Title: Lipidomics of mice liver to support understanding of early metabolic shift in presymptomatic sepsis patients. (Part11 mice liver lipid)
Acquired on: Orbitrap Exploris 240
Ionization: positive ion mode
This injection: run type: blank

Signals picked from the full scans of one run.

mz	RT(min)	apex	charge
753.429	14.36	5.7e4	-
537.572	14.36	5.6e4	-
766.564	14.36	5.4e4	-
772.274	14.38	2.4e5	1
677.513	14.39	9.0e4	-
712.645	14.40	1.0e5	1
757.556	14.40	5.7e4	-
656.583	14.42	2.4e5	1
661.539	14.42	1.2e5	1
797.928	14.43	7.8e4	-
875.986	14.44	6.8e4	-
760.551	14.44	6.1e4	-
1410.413	14.45	1.4e5	1
1392.310	14.45	5.6e4	-
1396.407	14.46	1.2e5	1
1071.331	14.46	1.0e5	1
1409.410	14.46	9.2e4	-
1070.330	14.46	8.8e4	-
1390.311	14.46	6.0e4	-
985.232	14.47	7.9e4	-
776.572	14.47	7.7e4	-
848.628	14.47	5.8e4	-
818.276	14.48	5.7e4	-
691.505	14.48	5.5e4	-
801.586	14.49	6.9e4	-
895.334	14.50	5.5e4	-
553.460	14.51	6.8e4	-
633.543	14.53	6.4e4	-
570.435	14.54	1.5e5	-
604.790	14.54	6.2e4	-
767.561	14.54	6.1e4	-
521.829	14.55	5.4e4	-
591.554	14.56	7.0e4	-
772.570	14.56	6.2e4	-
962.321	14.56	5.5e4	-
811.604	14.57	6.5e4	-
864.637	14.57	5.4e4	-
571.433	14.58	7.2e4	-
218.920	14.58	5.9e4	-
1244.434	14.59	7.0e4	1
784.574	14.59	6.4e4	-
797.582	14.59	6.3e4	-
482.856	14.59	5.9e4	-
855.970	14.59	5.5e4	-
301.142	14.60	7.0e4	-
911.665	14.61	5.7e4	-
782.581	14.61	5.6e4	-
728.535	14.61	5.5e4	-
768.670	14.64	7.1e4	-
801.587	14.65	6.7e4	-
779.578	14.66	6.9e4	-
757.557	14.66	6.8e4	-
734.528	14.67	6.9e4	-
1484.430	14.68	9.7e4	1
1498.464	14.68	9.6e4	1
1470.422	14.68	6.8e4	1
818.593	14.71	6.7e4	-
780.572	14.71	5.8e4	-
767.563	14.72	5.7e4	-
1145.347	14.74	8.7e4	1
797.582	14.74	6.5e4	-
587.868	14.76	6.3e4	-
846.293	14.77	1.8e5	1
783.532	14.77	1.1e5	-
730.535	14.77	1.1e5	-
845.503	14.77	1.0e5	-
794.578	14.77	7.3e4	-
832.607	14.77	7.3e4	-
631.894	14.77	6.8e4	-
914.346	14.77	6.7e4	3
672.491	14.77	6.4e4	-
865.528	14.77	6.2e4	-
898.667	14.77	6.0e4	-
791.588	14.77	5.9e4	-
557.446	14.77	5.6e4	-
287.200	14.77	5.4e4	-
294.867	14.77	5.4e4	-
766.563	14.77	5.3e4	-
705.517	14.78	2.3e5	1
625.576	14.78	1.9e5	1
732.541	14.78	1.4e5	-
777.516	14.78	1.2e5	-
668.619	14.78	9.9e4	-
840.125	14.78	9.5e4	2
820.500	14.78	7.9e4	-
817.276	14.78	7.1e4	-
659.480	14.78	6.5e4	-
813.595	14.78	6.4e4	-
403.353	14.78	6.4e4	-
855.970	14.78	6.3e4	-
553.408	14.78	6.0e4	-
922.771	14.78	5.9e4	-
895.334	14.78	5.4e4	-
536.166	14.78	5.4e4	-
922.679	14.78	5.3e4	-
984.726	14.79	8.2e4	-
789.485	14.79	7.5e4	-
965.715	14.79	6.1e4	-
698.629	14.79	6.0e4	-
661.495	14.79	5.9e4	-
